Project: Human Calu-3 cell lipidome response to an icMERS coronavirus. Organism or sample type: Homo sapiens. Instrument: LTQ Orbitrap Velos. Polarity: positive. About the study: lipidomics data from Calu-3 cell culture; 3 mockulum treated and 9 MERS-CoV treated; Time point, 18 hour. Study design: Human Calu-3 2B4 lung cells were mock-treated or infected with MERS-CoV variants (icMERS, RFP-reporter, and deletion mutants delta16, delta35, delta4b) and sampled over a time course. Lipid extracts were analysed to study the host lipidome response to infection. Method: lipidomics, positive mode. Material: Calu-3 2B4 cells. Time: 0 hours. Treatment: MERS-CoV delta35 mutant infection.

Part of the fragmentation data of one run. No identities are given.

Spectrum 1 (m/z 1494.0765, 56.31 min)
577.602[4] | 707.598[5] | 732.627[21] | 733.656[38] | 734.620[88] | 746.661[4] | 747.689[3] | 748.709[12] | 760.635[100] | 761.638[26] | 762.618[11] | 774.687[15] | 775.649[7] | 776.649[8] | 787.667[4] | 788.736[3] | 917.773[6] | 943.692[9] | 944.731[4] | 1435.103[10]

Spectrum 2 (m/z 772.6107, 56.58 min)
183.944[100] | 184.945[19] | 185.977[4] | 631.521[9] | 649.548[4] | 712.602[5] | 713.544[17] | 729.483[44]

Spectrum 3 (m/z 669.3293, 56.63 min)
277.254[12] | 295.283[100] | 340.004[39] | 650.485[3] | 652.192[91]

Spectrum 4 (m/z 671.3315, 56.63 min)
277.277[6] | 295.259[76] | 296.340[36] | 297.347[38] | 340.029[12] | 341.084[12] | 342.047[25] | 652.185[6] | 653.578[27] | 654.379[100]

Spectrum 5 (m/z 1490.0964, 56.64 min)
603.617[82] | 604.612[100] | 605.608[58] | 730.733[3] | 732.633[4] | 744.616[58] | 745.661[74] | 746.588[48] | 758.741[5] | 760.677[6] | 786.669[4]

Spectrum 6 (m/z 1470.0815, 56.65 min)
363.370[7] | 364.256[8] | 585.667[8] | 603.650[100] | 719.674[3] | 725.499[4] | 726.681[61] | 743.040[6] | 744.586[71] | 966.907[14] | 1209.959[3] | 1216.030[3] | 1438.647[6]

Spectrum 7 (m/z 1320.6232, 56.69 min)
521.177[14] | 603.816[11] | 630.985[3] | 736.068[12] | 736.808[5] | 749.623[8] | 782.825[8] | 786.772[6] | 797.781[22] | 848.592[12] | 880.927[11] | 988.083[7] | 1186.951[10] | 1206.103[9] | 1224.079[42] | 1260.933[29] | 1264.860[20] | 1276.304[14] | 1277.125[9] | 1278.272[11] | 1280.445[5] | 1293.157[100] | 1302.472[7] | 1303.661[14]

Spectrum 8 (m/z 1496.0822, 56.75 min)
603.550[42] | 604.630[70] | 628.586[32] | 629.690[51] | 727.652[24] | 733.743[21] | 734.648[53] | 735.669[60] | 736.697[43] | 744.685[55] | 745.686[52] | 746.671[22] | 748.591[100] | 749.753[21] | 750.690[47] | 751.603[60] | 752.688[27] | 760.748[38] | 761.658[58] | 762.689[53] | 768.728[66] | 769.782[49] | 770.677[53] | 775.724[27] | 776.731[20] | 967.761[21] | 1241.104[48] | 1241.955[63]

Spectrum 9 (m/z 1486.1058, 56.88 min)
341.368[7] | 577.560[30] | 627.574[42] | 718.578[51] | 719.835[3] | 767.930[7] | 768.711[100] | 782.728[7] | 901.842[3] | 951.875[5] | 1427.029[7] | 1468.155[4]

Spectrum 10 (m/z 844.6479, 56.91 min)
184.038[13] | 309.352[4] | 309.985[4] | 462.464[9] | 463.410[5] | 633.807[3] | 645.727[5] | 659.609[43] | 661.670[3] | 703.700[16] | 784.731[7] | 785.635[42] | 786.712[100] | 826.888[15] | 827.768[3]

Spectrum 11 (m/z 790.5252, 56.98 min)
184.008[7] | 605.602[64] | 649.597[96] | 667.594[7] | 747.536[100]

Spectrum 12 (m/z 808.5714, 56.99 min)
146.982[25] | 184.073[100] | 185.076[3] | 603.534[11] | 604.537[3] | 625.515[38] | 626.518[11] | 749.507[23] | 750.512[7] | 808.580[14]

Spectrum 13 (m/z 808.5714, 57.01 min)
184.030[10] | 625.663[19] | 749.633[100]

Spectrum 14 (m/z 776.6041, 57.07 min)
184.023[100] | 185.002[19] | 186.005[6] | 387.346[6] | 390.304[17] | 758.660[4]

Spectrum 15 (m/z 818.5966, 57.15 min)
184.023[100] | 550.428[16] | 633.712[17] | 676.653[9] | 677.660[16] | 758.672[7] | 759.654[60] | 774.629[11] | 775.622[12]

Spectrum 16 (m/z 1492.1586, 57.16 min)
718.637[83] | 732.643[14] | 744.666[5] | 748.730[4] | 774.632[100] | 788.653[16] | 901.677[5] | 957.742[8] | 1433.111[6]

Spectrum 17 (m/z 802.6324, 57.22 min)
184.012[100] | 184.993[21] | 186.020[4] | 387.329[5] | 390.320[28] | 413.347[13] | 416.335[14] | 442.420[6] | 522.444[7] | 603.677[10] | 617.684[3] | 744.693[4] | 770.671[4] | 784.700[8]

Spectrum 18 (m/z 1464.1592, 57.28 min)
718.733[5] | 719.812[8] | 720.690[100] | 734.700[11] | 744.657[69] | 745.655[7] | 746.684[5] | 758.661[13] | 903.709[5] | 927.688[9] | 1405.155[5]

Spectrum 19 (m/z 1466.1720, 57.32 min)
720.642[88] | 721.667[100] | 722.658[52] | 734.625[11] | 735.659[10] | 736.691[6] | 744.658[39] | 745.677[67] | 746.644[67] | 747.655[4] | 758.675[6] | 759.659[11] | 760.676[14] | 903.746[5] | 904.696[5] | 905.799[3] | 927.737[4] | 928.736[8] | 929.699[8] | 1407.127[11]

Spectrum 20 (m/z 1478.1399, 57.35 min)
718.628[87] | 719.786[3] | 720.639[34] | 732.642[19] | 733.677[13] | 734.639[70] | 743.793[3] | 744.738[59] | 745.652[11] | 746.733[11] | 748.757[7] | 758.653[47] | 759.736[8] | 760.656[100] | 772.684[5] | 774.674[12] | 901.771[5] | 903.818[5] | 917.721[5] | 927.772[6] | 941.831[4] | 943.720[12] | 1419.221[9]

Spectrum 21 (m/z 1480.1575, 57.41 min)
719.754[5] | 720.627[100] | 734.618[18] | 735.586[3] | 746.630[9] | 759.749[3] | 760.620[72] | 761.688[4] | 762.688[3] | 774.625[15] | 903.685[4] | 943.738[11] | 1421.069[8]

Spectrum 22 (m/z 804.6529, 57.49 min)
120.966[9] | 124.999[4] | 146.981[6] | 178.023[5] | 184.073[100] | 185.077[27] | 186.077[22] | 187.081[5] | 341.304[5] | 605.548[17] | 627.534[12] | 649.515[54] | 663.529[5] | 745.513[7] | 747.491[8]

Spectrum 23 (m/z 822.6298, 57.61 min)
184.042[100] | 185.003[10] | 639.661[12] | 763.622[66]

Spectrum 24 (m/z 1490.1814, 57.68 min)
720.656[3] | 744.626[60] | 746.601[100] | 758.623[12] | 760.671[11] | 770.724[3] | 927.654[8] | 929.593[6] | 1431.138[5]

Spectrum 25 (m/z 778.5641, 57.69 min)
184.036[4] | 385.372[21] | 386.286[35] | 387.279[22] | 389.331[36] | 390.279[93] | 392.299[75] | 393.289[100] | 394.286[46] | 464.360[9] | 490.467[3] | 637.591[4] | 734.607[3] | 759.588[11] | 760.559[46]

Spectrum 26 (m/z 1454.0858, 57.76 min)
339.396[3] | 364.294[28] | 389.338[15] | 561.653[6] | 611.613[9] | 702.638[29] | 734.661[5] | 752.600[100] | 924.827[13] | 974.840[14]

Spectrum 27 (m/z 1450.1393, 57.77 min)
718.547[3] | 745.934[3] | 746.668[60] | 747.648[100] | 748.629[89]

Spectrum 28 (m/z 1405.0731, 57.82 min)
339.254[15] | 340.242[12] | 364.243[39] | 365.239[22] | 366.215[4] | 561.528[9] | 562.562[15] | 563.613[9] | 685.676[5] | 702.553[67] | 703.601[100] | 704.579[61] | 924.838[9] | 925.835[30] | 926.812[28]

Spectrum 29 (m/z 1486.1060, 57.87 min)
392.308[18] | 617.719[14] | 643.730[19] | 681.466[21] | 692.675[42] | 709.628[34] | 722.034[23] | 742.913[40] | 747.723[20] | 763.627[21] | 766.667[16] | 768.681[85] | 784.754[100] | 924.594[34] | 953.713[16] | 1005.108[18] | 1066.961[66] | 1125.934[37] | 1140.689[30] | 1160.824[20] | 1170.114[22] | 1303.234[30] | 1424.999[16] | 1427.093[99] | 1436.037[20] | 1443.219[16] | 1449.977[30] | 1468.435[25]

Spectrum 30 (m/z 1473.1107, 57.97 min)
504.612[8] | 591.372[7] | 629.695[27] | 630.623[46] | 631.582[18] | 704.621[6] | 746.722[9] | 748.762[5] | 768.560[10] | 770.532[30] | 771.767[100] | 772.706[51] | 796.671[7] | 820.601[5] | 846.582[6] | 848.641[6] | 871.945[6] | 911.527[7] | 925.693[8] | 994.876[39] | 1189.774[4] | 1315.042[3] | 1394.245[5] | 1414.292[4] | 1431.125[3] | 1441.654[10] | 1456.064[7] | 1456.862[7]
